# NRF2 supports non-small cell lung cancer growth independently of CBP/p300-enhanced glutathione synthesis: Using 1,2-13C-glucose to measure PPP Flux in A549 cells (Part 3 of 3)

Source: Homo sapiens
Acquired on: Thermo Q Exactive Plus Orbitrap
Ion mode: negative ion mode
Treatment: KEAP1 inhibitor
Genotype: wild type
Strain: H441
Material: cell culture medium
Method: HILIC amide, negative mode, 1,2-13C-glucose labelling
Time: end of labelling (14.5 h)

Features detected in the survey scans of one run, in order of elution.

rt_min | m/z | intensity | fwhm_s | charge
4.39 | 94.029 | 8.5e4 | 2 | -
4.39 | 205.012 | 1.4e6 | 2 | 2
4.39 | 216.004 | 2.6e5 | 2 | -
4.39 | 101.980 | 2.4e5 | 2 | -
4.39 | 96.975 | 2.2e5 | 27 | -
4.39 | 163.519 | 2.1e5 | 2 | -
4.39 | 386.544 | 1.7e5 | 2 | -
4.39 | 249.099 | 1.4e5 | 3 | -
4.39 | 171.873 | 1.1e5 | 5 | -
4.39 | 88.039 | 8.2e4 | 19 | -
4.40 | 142.517 | 1.5e6 | 4 | -
4.40 | 212.979 | 1.0e6 | 63 | -
4.40 | 153.007 | 5.2e5 | 1 | -
4.40 | 116.933 | 4.2e5 | 6 | -
4.40 | 256.236 | 1.5e5 | 18 | -
4.40 | 197.060 | 1.1e5 | 6 | -
4.40 | 330.051 | 9.5e4 | 7 | -
4.40 | 169.992 | 9.0e4 | 6 | -
4.40 | 147.962 | 7.5e4 | 4 | -
4.40 | 364.070 | 1.8e5 | 6 | -
4.40 | 378.386 | 9.5e4 | 4 | 3
4.40 | 253.997 | 8.3e4 | 2 | -
4.41 | 120.522 | 1.5e6 | 4 | -
4.41 | 363.554 | 3.7e5 | 8 | 2
4.41 | 206.500 | 2.7e5 | 4 | -
4.41 | 248.960 | 1.7e5 | 49 | -
4.41 | 101.060 | 1.2e5 | 3 | -
4.41 | 376.556 | 1.0e5 | 2 | -
4.41 | 285.040 | 6.7e5 | 4 | 1
4.41 | 241.050 | 3.8e5 | 4 | 1
4.41 | 109.039 | 1.2e5 | 6 | -
4.41 | 137.035 | 9.7e4 | 7 | -
4.41 | 327.063 | 7.7e4 | 2 | -
4.41 | 153.508 | 7.4e4 | 2 | -
4.41 | 234.921 | 7.4e4 | 6 | -
4.42 | 125.899 | 2.7e5 | 5 | -
4.42 | 248.963 | 1.4e5 | 16 | -
4.42 | 110.024 | 9.2e4 | 12 | -
4.42 | 143.915 | 9.1e4 | 11 | -
4.42 | 156.981 | 1.2e5 | 6 | -
